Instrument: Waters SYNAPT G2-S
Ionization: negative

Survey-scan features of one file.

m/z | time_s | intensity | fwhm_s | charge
136.983 | 826 | 1.9e2 | 20 | -
290.887 | 826 | 1.3e2 | 14 | -
492.804 | 826 | 1.1e2 | 5 | -
375.841 | 827 | 2.9e2 | 22 | -
489.825 | 827 | 1.4e2 | 12 | -
457.796 | 827 | 1.4e2 | 9 | -
225.897 | 828 | 2.2e2 | 19 | -
160.842 | 828 | 1.7e2 | 13 | -
149.907 | 828 | 1.6e2 | 12 | -
424.814 | 829 | 2.6e2 | 21 | -
309.854 | 829 | 2.4e2 | 6 | -
162.839 | 829 | 1.9e2 | 21 | -
117.936 | 830 | 3.0e2 | 30 | -
260.860 | 830 | 7.7e1 | 9 | -
285.908 | 832 | 2.1e2 | 22 | -
369.860 | 832 | 2.1e2 | 11 | -
261.850 | 832 | 1.4e2 | 7 | -
186.929 | 833 | 1.6e2 | 12 | -
271.873 | 833 | 1.5e2 | 23 | -
475.801 | 833 | 1.2e2 | 24 | -
137.899 | 833 | 1.1e2 | 12 | -
359.868 | 834 | 2.7e2 | 28 | -
401.832 | 834 | 1.0e2 | 15 | -
427.854 | 835 | 2.2e2 | 8 | -
317.880 | 835 | 1.9e2 | 25 | -
437.845 | 835 | 1.5e2 | 7 | -
159.894 | 836 | 2.3e2 | 8 | -
102.972 | 836 | 2.2e2 | 32 | -
196.886 | 836 | 1.8e2 | 7 | -
339.861 | 836 | 1.4e2 | 13 | -
255.233 | 837 | 2.9e2 | 35 | -
456.753 | 837 | 1.2e2 | 13 | -
492.805 | 837 | 1.2e2 | 9 | -
407.813 | 838 | 2.2e2 | 9 | -
276.897 | 838 | 1.4e2 | 21 | -
168.889 | 838 | 9.8e1 | 10 | -
434.869 | 838 | 7.7e1 | 8 | -
371.899 | 839 | 1.4e2 | 5 | -
176.960 | 839 | 1.4e2 | 19 | -
241.883 | 840 | 2.4e2 | 15 | -
